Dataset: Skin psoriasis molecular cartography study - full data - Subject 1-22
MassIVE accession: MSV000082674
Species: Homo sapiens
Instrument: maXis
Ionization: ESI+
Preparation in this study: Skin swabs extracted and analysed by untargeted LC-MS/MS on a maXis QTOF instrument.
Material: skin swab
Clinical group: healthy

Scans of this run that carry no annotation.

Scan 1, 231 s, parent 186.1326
• 163.112,100
• 186.132,69
• 181.126,20
• 145.103,17
• 127.088,14
• 177.018,11
• 95.019,8
• 99.058,7
• 126.036,6
• 182.125,6

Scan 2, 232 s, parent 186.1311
• 163.115,100
• 186.132,88
• 181.127,75
• 145.105,17
• 124.087,9
• 143.995,9
• 164.125,8
• 99.062,6
• 182.130,6
• 166.916,2

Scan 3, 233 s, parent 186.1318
• 163.115,100
• 186.132,91
• 181.124,30
• 145.105,16
• 182.140,8
• 123.113,8
• 123.080,7
• 164.126,6
• 145.949,6
• 112.935,5

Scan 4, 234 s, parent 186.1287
• 163.115,100
• 186.132,78
• 181.125,34
• 145.107,13
• 99.062,9
• 164.115,7
• 79.020,7
• 146.113,6
• 117.072,6
• 93.037,5

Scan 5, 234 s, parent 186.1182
• 163.114,100
• 181.127,53
• 145.105,18
• 99.063,10
• 121.068,9
• 143.999,8
• 163.081,7
• 89.042,7
• 95.018,7
• 164.112,7

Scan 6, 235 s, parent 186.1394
• 163.114,100
• 164.120,20
• 181.122,11
• 135.084,10
• 145.103,10
• 127.093,6
• 147.082,6
• 141.005,5
• 182.129,4

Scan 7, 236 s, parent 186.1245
• 163.116,100
• 181.126,47
• 145.106,26
• 127.095,19
• 164.114,11
• 99.066,8
• 121.066,8
• 140.081,7
• 159.994,7
• 182.121,7

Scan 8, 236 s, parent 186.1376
• 163.117,100
• 186.135,55
• 181.128,27
• 145.106,11
• 182.134,7
• 180.034,4
• 107.055,3
• 162.011,3
• 77.006,3
• 164.121,3

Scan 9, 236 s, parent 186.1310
• 186.131,100
• 163.117,80
• 181.127,55
• 182.134,19
• 164.121,15
• 98.001,10
• 158.996,10
• 162.815,9
• 165.110,8
• 163.162,4

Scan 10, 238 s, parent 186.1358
• 163.116,100
• 186.132,46
• 181.124,21
• 127.093,10
• 93.038,9
• 182.132,8
• 164.116,8
• 145.109,6
• 162.998,6
• 77.005,5

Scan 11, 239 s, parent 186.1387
• 163.115,100
• 181.127,35
• 127.094,19
• 164.120,7
• 145.102,6
• 93.037,5
• 163.937,5
• 107.049,5
• 146.959,4
• 121.068,4

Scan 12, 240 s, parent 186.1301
• 186.131,100
• 163.116,78
• 164.115,28
• 181.125,27
• 145.104,20
• 182.132,9
• 99.060,8
• 89.044,7
• 114.975,7
• 161.092,6

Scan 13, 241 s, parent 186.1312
• 163.115,100
• 186.131,43
• 181.126,39
• 75.025,4
• 127.096,4
• 145.101,3
• 89.039,3
• 135.944,2
• 146.105,2

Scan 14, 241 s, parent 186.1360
• 163.115,100
• 181.126,87
• 145.102,21
• 182.127,15
• 127.093,11
• 163.146,7
• 89.044,6
• 103.061,5
• 153.091,5
• 135.015,5

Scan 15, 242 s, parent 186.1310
• 163.114,100
• 186.129,79
• 181.126,25
• 127.094,12
• 164.112,9
• 93.039,8
• 95.016,6
• 181.154,5
• 101.040,5
• 181.006,5

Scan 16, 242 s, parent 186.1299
• 163.115,100
• 186.133,82
• 181.127,28
• 164.120,9
• 99.061,8
• 183.123,8
• 146.108,6
• 145.107,6
• 127.095,6
• 130.036,4

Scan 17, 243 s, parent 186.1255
• 163.115,100
• 164.116,15
• 127.093,11
• 181.122,9
• 75.027,6
• 146.106,6
• 128.100,6
• 93.036,5
• 103.058,5
• 112.115,5

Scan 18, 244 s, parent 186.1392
• 163.115,100
• 181.131,32
• 145.107,20
• 146.109,8
• 140.139,6
• 97.046,6
• 79.028,5
• 127.093,5
• 127.074,4
• 169.158,4

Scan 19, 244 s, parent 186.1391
• 163.114,100
• 181.125,34
• 164.121,16
• 145.104,10
• 139.081,7
• 127.093,6
• 93.036,6
• 143.088,6
• 95.020,5
• 135.081,5

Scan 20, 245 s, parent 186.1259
• 163.115,100
• 181.126,25
• 127.093,13
• 146.109,9
• 164.116,9
• 177.017,8
• 121.066,7
• 125.065,5
• 79.020,5
• 80.997,5

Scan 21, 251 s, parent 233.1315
• 233.130,100
• 86.095,23
• 117.069,12
• 192.091,12
• 205.104,9
• 106.982,8
• 229.999,8
• 117.998,8
• 217.107,7
• 191.131,6

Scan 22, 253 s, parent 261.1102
• 261.109,100
• 228.912,14
• 233.126,14
• 241.182,13
• 239.079,12
• 177.165,9
• 184.101,5

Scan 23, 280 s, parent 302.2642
• 266.246,100
• 284.262,28
• 302.263,22
• 183.170,21
• 236.237,19
• 95.073,17
• 249.146,15
• 267.247,15
• 248.237,13
• 258.119,13

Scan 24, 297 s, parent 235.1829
• 235.181,100
• 86.096,14
• 218.006,4
• 99.992,4
• 216.969,3
• 210.954,2
• 211.984,2
• 217.142,1

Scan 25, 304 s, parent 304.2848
• 304.281,100
• 286.279,13
• 115.077,10
• 205.013,8
• 250.253,7
• 238.256,7
• 247.166,6
• 259.139,6
• 256.265,5
• 165.089,5

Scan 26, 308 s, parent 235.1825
• 235.182,100
• 86.098,18
• 119.050,5
• 231.922,5
• 210.953,5
• 173.085,4
• 100.073,2

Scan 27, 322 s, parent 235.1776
• 235.180,100
• 86.097,17
• 214.043,5

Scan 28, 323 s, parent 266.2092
• 266.211,100
• 256.900,10

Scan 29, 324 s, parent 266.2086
• 266.209,100
• 188.079,10

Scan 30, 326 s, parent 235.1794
• 235.181,100
• 86.096,14

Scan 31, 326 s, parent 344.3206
• 308.293,100
• 309.298,57
• 278.291,26
• 326.302,25
• 290.283,16
• 225.224,16
• 341.144,16
• 280.299,11
• 306.284,11
• 190.959,11

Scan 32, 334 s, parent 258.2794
• 258.283,100
• 76.041,11
• 219.048,11
• 201.171,7
• 168.092,5

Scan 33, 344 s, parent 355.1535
• 313.186,100
• 353.311,85
• 331.292,77
• 179.180,69
• 211.044,68
• 348.116,66
• 332.327,59
• 333.202,58
• 329.966,55
• 147.087,49

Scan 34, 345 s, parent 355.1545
• 355.155,100
• 313.183,25
• 331.312,23
• 140.065,21
• 331.184,19
• 313.288,19
• 332.314,18
• 95.015,18
• 99.064,15
• 337.233,14

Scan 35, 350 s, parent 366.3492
• 366.347,100
• 282.280,61
• 216.020,9
• 283.286,8
• 267.121,7
• 245.064,7
• 347.221,7
• 274.203,7
• 284.292,6
• 281.862,5

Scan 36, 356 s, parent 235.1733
• 86.096,100
• 119.053,18
• 217.107,17
• 194.984,15
• 216.983,12
• 177.014,10

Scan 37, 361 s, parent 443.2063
• 443.206,100
• 197.125,14
• 419.703,11
• 264.876,9
• 311.260,9
• 359.252,9
• 409.246,8
• 227.141,7
• 338.304,7
• 339.236,7

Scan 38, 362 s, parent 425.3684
• 322.310,100
• 323.316,22
• 425.373,20
• 341.265,4
• 86.096,2
• 323.255,2
• 423.308,2

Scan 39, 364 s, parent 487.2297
• 487.229,100
• 313.275,12
• 349.272,8
• 142.939,8
• 218.095,8
• 119.083,7
• 217.046,7
• 169.085,7
• 243.207,7
• 231.117,7

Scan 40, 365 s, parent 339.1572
• 153.159,100
• 295.133,81
• 194.942,72
• 165.051,52
• 305.132,36
• 297.675,20

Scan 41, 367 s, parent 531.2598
• 531.263,100
• 411.308,18
• 363.244,9
• 228.132,8
• 405.196,8
• 467.943,7
• 277.009,7
• 333.209,6
• 347.221,6
• 499.372,6

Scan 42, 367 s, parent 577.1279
• 577.136,100
• 193.051,35
• 149.024,31
• 385.085,14
• 343.080,9
• 341.065,8
• 575.276,7
• 342.070,6
• 95.084,6
• 322.172,6

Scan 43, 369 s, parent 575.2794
• 575.285,100
• 455.330,10
• 495.324,5
• 371.213,4
• 149.023,4
• 275.199,4
• 327.161,4
• 242.148,3
• 385.095,3
• 456.341,3

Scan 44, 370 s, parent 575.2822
• 575.284,100
• 495.319,9
• 455.330,8
• 197.081,7
• 221.075,6
• 306.212,6
• 495.378,5
• 228.128,5
• 573.277,5
• 383.211,4

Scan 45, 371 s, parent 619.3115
• 619.311,100
• 540.008,13
• 558.027,9
• 290.936,7
• 499.352,6
• 475.994,6
• 393.967,6
• 373.963,5
• 331.953,5
• 500.358,5

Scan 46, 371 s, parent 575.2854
• 575.284,100
• 495.389,13
• 456.327,6
• 132.109,5
• 496.399,5
• 402.243,4
• 309.125,4
• 479.310,4
• 554.352,4
• 301.275,4

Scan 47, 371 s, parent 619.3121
• 619.310,100
• 499.364,8
• 477.993,6
• 393.977,5
• 500.367,5
• 475.992,4
• 267.940,4
• 540.001,4
• 455.994,4
• 248.980,3

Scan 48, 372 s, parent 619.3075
• 619.312,100
• 499.360,12
• 540.006,10
• 477.990,6
• 245.936,6
• 558.019,5
• 269.937,5
• 475.988,5
• 393.976,5
• 291.937,4

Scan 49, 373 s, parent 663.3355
• 663.336,100
• 543.385,8
• 544.392,5
• 179.112,3
• 251.205,2
• 177.112,2
• 613.328,2
• 407.275,2
• 133.086,2
• 275.204,2

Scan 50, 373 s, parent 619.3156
• 619.309,100
• 540.005,17
• 499.363,13
• 247.929,9
• 475.989,9
• 415.971,9
• 455.994,9
• 331.951,9
• 228.920,7
• 311.940,7

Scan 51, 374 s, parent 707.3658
• 707.363,100
• 587.409,15
• 607.432,6
• 627.468,4
• 253.200,4
• 260.165,3
• 292.222,3
• 529.352,3
• 588.417,3
• 253.149,3

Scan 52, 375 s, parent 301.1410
• 301.142,100
• 264.211,5

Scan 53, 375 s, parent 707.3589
• 707.361,100
• 587.412,16
• 588.421,7
• 99.083,5
• 166.125,5
• 219.126,5
• 164.109,4
• 627.451,4
• 253.135,4
• 185.091,4

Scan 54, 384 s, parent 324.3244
• 324.328,100
• 131.089,7
• 303.277,5
• 272.065,4

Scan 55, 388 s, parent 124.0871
• 124.088,100
• 101.526,17

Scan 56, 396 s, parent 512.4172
• 177.112,100
• 495.381,95
• 170.202,59
• 327.196,49
• 169.035,48
• 509.337,43
• 355.221,42
• 123.044,35
• 161.111,31
• 449.243,30

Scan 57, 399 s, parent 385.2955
• 385.292,100
• 107.071,10
• 253.165,2
• 324.322,2
• 334.201,2
• 253.089,2
• 344.861,2
• 304.303,2
• 346.227,2
• 383.183,1

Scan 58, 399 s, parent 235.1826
• 235.180,100
• 86.097,32
• 219.090,8

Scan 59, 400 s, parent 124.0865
• 124.086,100
• 124.036,19
• 123.066,8

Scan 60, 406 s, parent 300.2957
• 282.277,100
• 97.100,78
• 216.951,55
• 283.259,49
• 279.241,46
• 111.078,35
• 240.243,33
• 283.176,33
• 284.265,26
